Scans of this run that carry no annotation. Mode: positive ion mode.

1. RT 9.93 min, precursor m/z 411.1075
strong (>30%): 369.0959 411.1072
medium (5-30%): 337.0698 355.0802 370.0965 379.0804
weak (<5%): 339.0862

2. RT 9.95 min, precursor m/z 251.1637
strong (>30%): 67.0543 85.0647 107.0854 131.0853 177.0908 187.1480
medium (5-30%): 79.0541 81.0698 93.0697 99.0804 105.0698 111.0439 145.1009 147.1166 149.0960 151.0754 205.1586 233.1537

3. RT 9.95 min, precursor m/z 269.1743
strong (>30%): 67.0543 85.0647 105.0698 107.0854 131.0854 145.1012 149.0961 177.0909 187.1480 205.1585 233.1532 251.1635
medium (5-30%): 79.0541 81.0699 121.1009 147.1166 151.0752 215.1426

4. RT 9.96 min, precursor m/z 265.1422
strong (>30%): 105.0698 107.0854 177.0910 203.1076 219.1378
medium (5-30%): 69.0333 91.0541 125.0237 131.0855 138.0799 143.1065 145.1008 173.1317 191.1431 201.1277 228.7663 247.1326 265.1440

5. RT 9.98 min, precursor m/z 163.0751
strong (>30%): 89.0597 105.0334 163.0747
medium (5-30%): 55.0543 57.0699 79.0543 82.0137 121.1011 131.0492 145.0641
weak (<5%): 55.9434 56.9614 82.0959 106.0361 116.9344 118.0310 144.0742

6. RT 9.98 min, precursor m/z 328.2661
strong (>30%): 75.0260 98.9840 137.0594 139.0753
medium (5-30%): 93.0365 117.0728 125.0230 286.2196
weak (<5%): 69.0335 81.0699 137.0965 163.0752 175.0752 194.8168 247.1314 261.1127 304.2304

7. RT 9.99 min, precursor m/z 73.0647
strong (>30%): 73.0645
medium (5-30%): 66.8015

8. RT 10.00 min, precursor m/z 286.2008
strong (>30%): 105.0698 177.0907 233.1532
medium (5-30%): 57.0701 85.0647 91.0541 131.0853 133.1009 145.1011 149.0596 149.0961 178.0942 187.1478 205.1584 215.1432 234.1567 251.1632
weak (<5%): 121.1011

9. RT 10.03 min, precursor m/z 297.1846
strong (>30%): 133.0649 145.1009 251.1782 297.1838
medium (5-30%): 81.0697 93.0695 95.0855 105.0697 107.0490 107.0852 149.0225 185.0589 195.1167 209.1318 214.0877 236.1552 237.1614 282.1619

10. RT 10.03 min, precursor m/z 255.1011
strong (>30%): 213.0907 255.1011
medium (5-30%): 105.0337 163.0756 186.0078 214.2172
weak (<5%): 83.0162 95.0853 121.1013 137.0956 159.1172 173.0595 177.0036 191.1442 192.2256 197.0022 212.0828 219.1383

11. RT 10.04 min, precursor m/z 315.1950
strong (>30%): 91.0540 107.0492 133.0647 195.1160 251.1790 269.1901 297.1845 315.1945
medium (5-30%): 81.0698 92.0575 145.1011 149.0593 150.0261 157.1011 209.1327 211.1486 214.0863 298.1880

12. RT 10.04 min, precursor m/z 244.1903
strong (>30%): 163.1478 180.1744 208.1691 226.1797
medium (5-30%): 79.0542 81.0697 83.0853 91.0542 93.0698 95.0854 97.1008 107.0855 121.1012 173.1326 181.1582 198.1853 209.1726
weak (<5%): 97.0646

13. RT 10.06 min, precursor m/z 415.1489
strong (>30%): 284.0909 302.1015
medium (5-30%): 301.1174 303.1047
weak (<5%): 91.0540 137.0587 171.9924 285.0926 397.0934

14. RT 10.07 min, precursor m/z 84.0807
strong (>30%): 56.0497 84.0807
medium (5-30%): 67.0540

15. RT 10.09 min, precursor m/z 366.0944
strong (>30%): 252.0628
medium (5-30%): 234.0526 253.0453 259.0050 366.0937
weak (<5%): 66.0283 88.0756 236.8702 277.0150

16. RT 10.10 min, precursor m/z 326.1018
strong (>30%): 231.0650
medium (5-30%): 69.0335 98.9839 129.0698 157.0651 185.0596 230.0801 232.0687
weak (<5%): 143.0486 213.0559 273.1848

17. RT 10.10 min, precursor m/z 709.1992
strong (>30%): 252.0627 366.0938
medium (5-30%): 234.0522 253.0454
weak (<5%): 230.0810 253.0669 367.0986

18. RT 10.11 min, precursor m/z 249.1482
strong (>30%): 59.0493 79.0541 85.0646 105.0697 123.0438 161.0957 249.1479
medium (5-30%): 57.0701 67.0542 73.0282 83.0491 111.0803 118.0775 133.0647 147.0802 151.0749 203.1426 231.1375

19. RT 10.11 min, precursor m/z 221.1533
strong (>30%): 147.1171 203.1428 221.1536
medium (5-30%): 81.0696 91.0542 93.0698 95.0853 105.0697 107.0854 109.1012 111.0803 119.0855 133.1012 147.0806 161.0956 161.1328 175.1479 203.1797

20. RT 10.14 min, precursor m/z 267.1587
strong (>30%): 55.0545 59.0493 79.0541 83.0490 85.0647 93.0697 101.0596 105.0697 111.0803 121.1010 203.1428
medium (5-30%): 67.0543 119.0854 123.0438 125.0958 151.0752 221.1531 231.1376

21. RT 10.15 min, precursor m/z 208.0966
strong (>30%): 84.9595
medium (5-30%): 59.0493 73.0647 125.9864
weak (<5%): 69.0333 91.0540 93.0693 121.0641 121.1008 133.1008 148.0508 163.0744 167.1059 208.0961

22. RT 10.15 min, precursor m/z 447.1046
strong (>30%): 447.1067
medium (5-30%): 119.0854 123.0800 178.8752 199.7926 279.0883

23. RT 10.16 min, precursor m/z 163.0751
strong (>30%): 105.0334 107.0490 135.0801 163.0751
medium (5-30%): 55.0543 57.0701 81.0698 89.0596 107.0854 121.1012 145.0650
weak (<5%): 82.0137 83.0852 91.0541 95.0852 108.0521 123.0442 136.0837

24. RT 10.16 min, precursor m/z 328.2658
strong (>30%): 75.0260 98.9840
medium (5-30%): 93.0365 117.0728 286.2192 304.2312
weak (<5%): 67.0542 81.0696 89.0415 93.0698 95.0855 105.0696 109.1012 121.1009 133.1011 149.0960 232.0693 293.2119

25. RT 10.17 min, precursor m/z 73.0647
strong (>30%): 73.0646
medium (5-30%): 55.0181 58.9853 61.7663 62.5512 64.1804 64.2204

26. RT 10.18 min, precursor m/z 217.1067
strong (>30%): 111.0439 125.0958 155.0699 173.0806 217.1066
medium (5-30%): 55.0544 67.0541 69.0698 79.0540 81.0697 83.0490 83.0854 97.1009 101.0597 107.0855 135.0801 163.1480 199.0965

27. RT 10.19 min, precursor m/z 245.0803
strong (>30%): 91.0540 125.0232 245.0803
medium (5-30%): 199.0759
weak (<5%): 92.0573 127.0390 129.0696 141.0688 158.0726 171.0798 173.0950 217.0860

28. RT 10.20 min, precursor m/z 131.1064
strong (>30%): 113.9635 115.9638
medium (5-30%): 72.9370 73.0647 75.0258 77.9986 78.9987 87.0038 88.0041 89.0595 112.9664 127.9793
weak (<5%): 68.9933 86.0963 91.0539

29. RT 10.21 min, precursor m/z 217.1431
strong (>30%): 97.1010 107.0853 125.0959 135.0802
medium (5-30%): 55.0545 67.0542 69.0698 79.0540 81.0698 83.0854 93.0698 111.0438 153.0907 155.0700 171.1373 173.0806 199.1326 217.1412

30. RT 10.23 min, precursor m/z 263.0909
strong (>30%): 245.0805 263.0912
medium (5-30%): 184.0102 193.0159 217.0860 221.0798 230.0567 246.0844
weak (<5%): 91.0538 248.0675

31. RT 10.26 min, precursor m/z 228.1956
strong (>30%): 67.0543 81.0698 83.0854 95.0854 109.1010 175.1477
medium (5-30%): 55.0544 69.0697 93.0697 97.1009 107.0852 111.0804 119.0853 133.1006 137.0962 147.1168 186.2220 193.1585

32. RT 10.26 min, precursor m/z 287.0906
strong (>30%): 245.0807 287.0909
medium (5-30%): 57.0698 149.0957 246.0839 272.0672
weak (<5%): 91.0541 93.0697 125.0234 143.0144 151.0750 152.9861 217.0860 230.0576

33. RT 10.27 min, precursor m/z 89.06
strong (>30%): 70.0650 72.0442
medium (5-30%): 72.0807

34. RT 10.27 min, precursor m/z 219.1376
strong (>30%): 69.0335 131.0854 145.1009 201.1271 219.1375
medium (5-30%): 91.0540 93.0699 95.0854 105.0697 107.0854 139.0754 149.0963 157.1012 159.1164 173.1323 175.1113 183.1168 191.1428

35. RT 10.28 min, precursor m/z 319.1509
strong (>30%): 260.0550 319.1508
medium (5-30%): 231.1735 242.0446 244.0233 262.0342 277.1792
weak (<5%): 121.1007 123.0802 213.1641 218.0441 236.0552 253.1936 261.0392 278.1814 280.0462 283.2061 301.2148

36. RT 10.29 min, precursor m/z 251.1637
strong (>30%): 57.0701 79.0541 93.0697 105.0697 149.0959 151.0751
medium (5-30%): 85.0646 91.0541 107.0854 121.1010 123.0803 131.0855 133.0645 149.0234 171.1375 177.0905 233.1531 251.1634

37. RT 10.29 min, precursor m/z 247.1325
strong (>30%): 91.0541 105.0697 107.0853 131.0853 145.1011 173.0957 173.1326 201.1271 219.1377
medium (5-30%): 69.0335 157.1008 159.0802 183.1166 191.1430 203.1066 229.1217 232.0356 247.1320

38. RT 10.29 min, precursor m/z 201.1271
strong (>30%): 109.1011 131.0854 145.1012 183.1167 201.1274
medium (5-30%): 67.0541 81.0697 91.0542 95.0854 105.0698 117.0697 143.0849 155.0851 157.1016 159.0807 159.1166 159.1569 173.1327

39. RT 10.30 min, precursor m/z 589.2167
strong (>30%): 125.0232 229.0858 230.0807 270.1120
medium (5-30%): 69.0333 163.0625 171.1379 231.0647 254.1172 298.1069 458.1589
weak (<5%): 91.0541 141.0546 178.0496 201.0905 231.0844 256.0968

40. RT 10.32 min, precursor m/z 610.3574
strong (>30%): 219.1376 247.1324
medium (5-30%): 191.1428 201.1273 220.1410 229.1221 248.1354 261.1481 265.1429 279.1583
weak (<5%): 107.0851 173.1319 183.1162 203.1068 233.1532 266.1454

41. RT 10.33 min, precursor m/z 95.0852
strong (>30%): 67.0540 95.0855
medium (5-30%): 54.0339 55.0545

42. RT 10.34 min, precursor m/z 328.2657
strong (>30%): 75.0259
medium (5-30%): 93.0366 98.9839 117.0728 251.1801 269.1893 286.2190 304.2300 311.2016
weak (<5%): 89.0416

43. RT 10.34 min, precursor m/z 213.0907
strong (>30%): 107.0489 135.0438 213.0907
medium (5-30%): 91.0541 121.0282 136.0473 167.0855
weak (<5%): 103.0538 139.0023 195.0798

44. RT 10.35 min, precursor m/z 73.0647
strong (>30%): 73.0646
medium (5-30%): 54.2956 56.0495 56.5127 64.0843

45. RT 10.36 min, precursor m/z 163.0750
strong (>30%): 89.0596 105.0335 163.0752
medium (5-30%): 55.0544 57.0700 79.0541 81.0696 82.0137 93.0699 95.0852 107.0854 121.1011 135.1167 145.0641
weak (<5%): 73.0648 83.0852 106.0365 121.9572

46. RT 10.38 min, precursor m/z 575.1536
strong (>30%): 285.0747 517.1101
medium (5-30%): 272.0676 273.0757 285.1037 286.0797 476.1076 491.1327 502.0890 575.1510
weak (<5%): 62.0522 78.8976 89.0541 170.8837 187.1001 461.4663 473.1224 518.1206

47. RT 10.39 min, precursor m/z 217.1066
strong (>30%): 83.0490 111.0439 155.0701 173.0807 217.1047
medium (5-30%): 55.0544 69.0702 79.0540 97.1010 101.0594 107.0855 119.0856 125.0961 135.0802 149.0963 171.1168
weak (<5%): 95.0854 105.0697

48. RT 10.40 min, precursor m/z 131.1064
strong (>30%): 113.9635
medium (5-30%): 72.9371 77.9986 78.9988 87.0039 88.0042 115.9639 127.9791
weak (<5%): 68.9934 73.0647 75.0261 89.0595 98.9611 112.9666 114.9663

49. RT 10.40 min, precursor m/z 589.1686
strong (>30%): 125.0231 229.0852 230.0807 270.1118
medium (5-30%): 69.0336 163.0624 178.0506 254.1168 298.1064 458.1605 531.1227
weak (<5%): 91.0545 130.0652 141.0551 231.0653 280.0975 516.1093

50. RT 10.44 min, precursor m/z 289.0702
strong (>30%): 274.0465 289.0700
medium (5-30%): 231.0193 240.0238 247.0318 256.0370 265.0432
weak (<5%): 67.9683 98.9839 151.8141 182.0192 196.8990 216.8246 249.0302 257.0374 275.0497

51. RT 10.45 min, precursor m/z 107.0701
strong (>30%): 79.0537 91.0541
medium (5-30%): 85.0667 94.0870

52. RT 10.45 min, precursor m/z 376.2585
strong (>30%): 376.2584
medium (5-30%): 209.1277 293.1845 302.1858
weak (<5%): 57.0697 67.0539 75.0257 95.0851 109.1007 135.1164 210.1112 219.1126 256.2094 275.1739 292.2015 294.1890 303.1903 358.2473

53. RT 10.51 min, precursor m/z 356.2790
strong (>30%): 161.0956 176.1191 177.0905 249.1843
medium (5-30%): 118.0775 133.1007 230.8579 250.1888 324.0295
weak (<5%): 174.9122 175.1126 185.0575

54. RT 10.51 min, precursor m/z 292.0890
strong (>30%): 231.0648 233.0440 249.0750
medium (5-30%): 207.0658 232.0685 234.0479 250.0781 273.0755
weak (<5%): 57.0702 127.1115 155.1063 205.0865 205.1593 215.1055 219.1010 230.0217 233.1540 292.0900

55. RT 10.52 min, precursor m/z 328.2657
strong (>30%): 75.0260
medium (5-30%): 93.0366 98.9841 117.0729 286.2191 304.2294
weak (<5%): 76.0254 89.0416 242.2297

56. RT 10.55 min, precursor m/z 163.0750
strong (>30%): 89.0594 105.0334 163.0752
medium (5-30%): 55.0545 57.0699 73.0651 82.0139 145.0640

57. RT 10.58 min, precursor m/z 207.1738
strong (>30%): 57.0701 107.0853
medium (5-30%): 79.0541 85.0647 91.0541 105.0697 108.0886 133.1009 207.1740
weak (<5%): 73.0647 189.1635

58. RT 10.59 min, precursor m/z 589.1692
strong (>30%): 286.0829
medium (5-30%): 287.0863 505.1465 531.1278
weak (<5%): 207.1743 275.7934 286.1147 353.8400 410.7713 444.2323

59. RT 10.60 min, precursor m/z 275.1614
strong (>30%): 275.1618
medium (5-30%): 133.1006 189.1646 235.1700 259.0543
weak (<5%): 53.9785 189.8314 202.8065

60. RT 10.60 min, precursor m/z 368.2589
strong (>30%): 327.0797 368.2572
medium (5-30%): 63.9831 79.0488 147.1161 197.0311 197.0490 273.2224 336.0321 343.3354

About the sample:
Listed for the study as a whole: Bacteria, Fungi
MS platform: Q Exactive Plus
Extract: ethanol swab extract
Material: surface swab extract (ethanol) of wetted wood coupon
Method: reverse phase LC-MS/MS, Q Exactive Plus
Project: Chemical composition of material extractives influences microbial growth and dynamics on wetted wood materials
Tags: metabolomics, built environment, wood
Accession: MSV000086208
